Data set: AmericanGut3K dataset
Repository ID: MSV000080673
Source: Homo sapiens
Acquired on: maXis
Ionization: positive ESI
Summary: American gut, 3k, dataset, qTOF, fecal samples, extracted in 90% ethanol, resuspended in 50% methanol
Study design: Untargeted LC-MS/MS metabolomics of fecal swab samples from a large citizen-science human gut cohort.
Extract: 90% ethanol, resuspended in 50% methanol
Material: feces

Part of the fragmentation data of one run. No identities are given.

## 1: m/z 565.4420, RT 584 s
(565.447 100) (282.279 41) (562.330 21) (284.289 16) (523.016 13) (563.373 13) (278.280 12) (328.333 12) (299.313 11) (327.332 10)

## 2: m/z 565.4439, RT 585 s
(565.450 100) (310.313 33) (282.281 27) (562.330 25) (283.284 18) (132.101 14) (563.305 14) (281.299 11) (562.390 10) (342.275 10)

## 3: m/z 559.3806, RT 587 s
(559.385 100) (87.045 24) (411.272 21) (556.550 20) (184.073 17) (413.797 13) (124.085 12) (355.275 12) (126.084 11) (556.374 11)

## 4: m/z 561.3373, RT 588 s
(559.386 100) (515.323 15) (124.086 14) (282.277 12) (98.983 11) (182.163 10) (203.183 9) (227.195 9) (123.097 8) (347.327 8)

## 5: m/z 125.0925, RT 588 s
(125.092 100) (83.060 18)

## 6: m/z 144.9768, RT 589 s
(121.966 100) (131.960 33) (144.979 20) (142.867 7)

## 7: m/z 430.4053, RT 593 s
(430.408 100) (137.059 13) (191.103 11) (428.240 10) (275.251 9) (149.057 9) (121.099 8) (165.084 8) (135.117 7) (175.091 7)

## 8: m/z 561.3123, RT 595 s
(559.389 100) (559.337 22) (265.271 13) (559.508 13) (124.086 11) (264.265 10) (232.090 9) (503.241 8) (558.422 8) (516.522 7)

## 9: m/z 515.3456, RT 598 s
(513.506 100) (109.065 73) (90.976 42) (512.261 42) (512.376 42) (265.174 35) (469.314 31) (513.329 31) (513.369 29)

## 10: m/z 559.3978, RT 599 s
(515.328 100) (557.383 67) (556.371 62) (426.285 55) (87.044 51) (283.148 47) (123.854 44) (270.315 40) (457.275 38) (557.552 38)

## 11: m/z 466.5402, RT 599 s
(464.224 100) (425.467 94) (407.243 80) (463.297 80) (386.989 74) (93.073 69) (399.009 66) (185.011 57) (421.350 54) (412.394 51)

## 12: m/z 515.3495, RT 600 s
(515.356 100) (513.347 8) (257.271 8) (187.100 7) (469.449 7) (300.300 6) (231.206 6) (229.214 5) (256.269 5) (507.906 5)

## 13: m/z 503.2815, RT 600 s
(503.284 100) (457.282 15) (489.718 13) (501.347 11) (463.966 8) (207.170 6) (438.215 5) (496.999 5) (501.292 5)

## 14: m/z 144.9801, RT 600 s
(121.968 100) (131.963 30) (144.979 16) (122.966 7)

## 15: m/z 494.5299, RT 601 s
(494.530 100) (98.982 23) (151.125 15) (203.134 14) (89.062 13) (435.367 11) (205.098 10) (271.291 10) (453.333 10) (155.183 9)

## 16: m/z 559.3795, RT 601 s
(559.386 100) (457.275 13) (515.281 10) (550.514 8) (282.279 7) (364.794 7) (88.076 6) (160.139 6) (217.158 5) (552.389 5)

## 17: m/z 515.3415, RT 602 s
(256.264 100) (483.455 50) (497.301 50) (512.245 45) (512.382 42) (512.439 42) (513.338 41) (469.318 33) (323.257 31) (435.389 31)

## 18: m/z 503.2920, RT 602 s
(501.352 100) (457.270 95) (500.355 95) (501.296 84) (357.179 74) (399.237 71) (311.301 68) (501.507 63) (160.075 58) (458.335 58)

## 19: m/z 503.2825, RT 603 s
(503.281 100) (501.298 12) (283.265 11) (501.521 11) (462.992 9) (501.385 9) (349.285 9) (501.346 7) (457.275 6) (500.413 6)

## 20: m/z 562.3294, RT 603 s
(559.381 100) (282.282 18) (560.405 17) (560.520 17) (560.318 16) (515.316 10) (479.331 9) (109.102 8) (330.850 7) (421.428 7)

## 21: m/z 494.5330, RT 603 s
(494.529 100) (98.984 14) (492.343 12) (453.344 11) (284.285 10) (492.553 9) (435.361 8) (270.312 7) (435.410 7) (155.015 6)

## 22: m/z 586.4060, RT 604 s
(586.404 100) (284.266 15) (281.276 14) (395.390 12) (579.920 12) (211.217 12) (583.355 11) (283.263 10) (584.384 10) (398.768 9)

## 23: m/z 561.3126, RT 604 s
(559.383 100) (559.524 19) (515.316 14) (469.261 14) (559.235 12) (283.145 8) (362.382 8) (559.569 8) (264.274 7) (133.104 6)

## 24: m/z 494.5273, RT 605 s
(494.531 100) (262.863 26) (98.986 25) (415.781 17) (469.860 17) (95.083 15) (492.566 15) (200.173 15) (270.278 15) (460.364 15)

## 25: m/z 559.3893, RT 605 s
(556.373 100) (124.086 59) (123.121 54) (501.358 45) (557.412 44) (360.337 39) (337.224 38) (124.037 34) (516.307 34) (180.110 32)

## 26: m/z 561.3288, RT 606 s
(559.389 100) (515.319 11) (548.396 9) (140.043 8) (502.349 8) (559.525 8) (171.046 7) (556.849 7) (518.987 6) (301.173 6)

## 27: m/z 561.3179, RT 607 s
(561.326 100) (559.381 84) (559.509 11) (124.086 10) (558.362 8) (186.117 8) (157.015 8) (446.256 6) (310.301 6) (514.038 6)

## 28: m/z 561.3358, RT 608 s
(559.380 100) (515.325 20) (559.514 19) (124.089 9) (516.330 8) (404.103 8) (89.059 7) (183.062 6) (558.406 6) (213.037 6)

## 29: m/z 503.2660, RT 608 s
(458.286 100) (501.383 65) (311.288 52) (501.329 43) (357.193 35) (349.179 32) (457.270 30) (415.257 28) (265.098 27)

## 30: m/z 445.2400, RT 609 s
(445.242 100) (443.332 21) (443.303 15) (234.181 10) (297.166 9) (81.067 9) (285.251 7) (399.247 6) (427.317 5) (405.943 5)

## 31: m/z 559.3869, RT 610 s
(559.382 100) (556.539 22) (557.542 19) (418.316 18) (515.319 17) (479.337 16) (557.375 13) (167.098 11) (343.177 11) (556.391 11)

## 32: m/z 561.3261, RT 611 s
(561.322 100) (559.382 85) (559.332 13) (310.309 10) (548.565 6) (199.062 6) (294.272 6) (217.191 5) (124.088 5) (175.149 5)

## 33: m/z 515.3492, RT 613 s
(515.352 100) (321.277 9) (363.335 8) (425.258 8) (473.260 8) (513.373 8) (333.653 7) (242.250 7) (471.327 6) (331.168 5)

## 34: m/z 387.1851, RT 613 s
(341.197 100) (283.158 86) (377.199 79) (339.341 76) (262.987 60) (219.119 55) (168.053 45) (385.262 45) (153.126 40) (342.200 34)

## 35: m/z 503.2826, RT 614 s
(503.282 100) (457.279 11) (501.373 9) (501.333 9) (458.271 6) (371.277 5) (201.169 4) (410.455 4) (472.410 4) (500.448 4)

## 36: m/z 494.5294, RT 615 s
(494.531 100) (285.231 10) (431.764 9) (456.652 9) (145.087 9) (87.041 8) (232.957 8) (256.262 7) (435.280 6) (440.112 6)

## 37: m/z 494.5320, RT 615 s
(494.534 100) (270.275 13) (242.241 8) (255.231 7) (274.800 7) (227.203 6) (310.822 6) (479.693 5) (203.127 5) (339.182 4)

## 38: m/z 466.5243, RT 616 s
(424.047 100) (150.128 90) (155.113 83) (138.864 71) (242.279 71) (205.110 49) (426.402 46)

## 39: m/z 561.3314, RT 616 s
(561.325 100) (559.381 59) (559.519 22) (515.328 18) (559.304 17) (429.707 11) (544.960 10) (124.085 9) (285.137 9) (116.115 8)

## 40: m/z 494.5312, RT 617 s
(494.533 100) (98.983 8) (492.525 5) (153.000 5) (453.327 5) (240.271 5) (242.283 4) (267.177 4) (175.151 4) (85.100 4)

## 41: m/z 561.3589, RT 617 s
(559.376 100) (515.312 29) (559.503 14) (124.081 10) (183.064 9) (282.277 9) (239.166 9) (396.199 8) (558.404 8) (559.312 8)

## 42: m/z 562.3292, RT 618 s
(559.381 100) (562.329 56) (515.308 20) (560.387 15) (310.313 12) (559.511 12) (132.098 11) (487.330 8) (229.140 8) (519.285 8)

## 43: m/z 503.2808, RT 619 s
(503.282 100) (501.335 26) (501.267 12) (457.272 10) (121.028 6) (411.283 6) (457.218 5) (353.203 4) (357.190 4)

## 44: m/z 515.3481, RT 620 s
(515.354 100) (513.351 12) (513.335 10) (263.133 9) (327.280 6) (256.264 5) (513.445 5) (171.138 5) (512.518 4)

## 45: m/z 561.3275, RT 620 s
(559.385 100) (561.324 95) (559.520 18) (515.302 7) (111.118 7) (193.160 7) (541.359 7) (457.271 6) (473.272 6) (522.407 6)

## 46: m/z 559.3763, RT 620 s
(559.378 100) (556.826 17) (556.359 17) (539.040 13) (133.091 12) (515.326 12) (516.309 9) (469.324 8) (117.090 8) (203.127 7)

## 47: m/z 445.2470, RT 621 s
(445.242 100) (443.302 29) (399.240 9) (390.216 8) (352.685 8) (389.712 8) (373.702 7) (223.034 6) (389.279 6) (389.229 6)

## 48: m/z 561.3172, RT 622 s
(559.382 100) (559.518 49) (310.316 11) (515.312 9) (197.104 7) (355.235 7) (188.104 6) (126.056 6) (330.852 6) (477.024 5)

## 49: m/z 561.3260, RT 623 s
(559.379 100) (561.323 78) (559.518 56) (515.312 11) (124.092 10) (214.102 7) (165.094 7) (464.782 7) (554.371 7) (457.282 4)

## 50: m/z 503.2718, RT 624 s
(227.208 100) (113.092 88) (399.240 78) (457.169 78) (500.377 78) (500.521 75) (457.278 72) (500.558 72) (459.291 66) (411.267 53)

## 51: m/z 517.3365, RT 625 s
(515.354 100) (217.200 12) (469.310 11) (515.266 10) (179.152 8) (359.208 6) (503.290 6) (431.229 5)

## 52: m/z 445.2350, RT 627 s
(445.241 100) (443.301 43) (399.231 11) (342.180 9) (283.763 7) (442.431 6) (442.364 6) (211.094 6) (353.229 5) (371.221 5)

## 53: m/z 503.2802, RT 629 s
(503.284 100) (501.312 13) (458.295 11) (501.523 10) (223.214 10) (500.346 9) (190.140 9) (437.972 8) (457.260 7) (457.293 7)

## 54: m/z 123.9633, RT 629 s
(83.063 100) (123.961 96) (108.069 53)

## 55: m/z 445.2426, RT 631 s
(445.236 100) (443.298 18) (399.236 12) (375.202 6) (160.034 6) (400.233 6)

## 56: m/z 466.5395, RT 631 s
(326.265 100) (271.322 97) (283.271 97) (303.166 97) (244.288 88) (407.220 76) (429.000 76) (328.830 52)
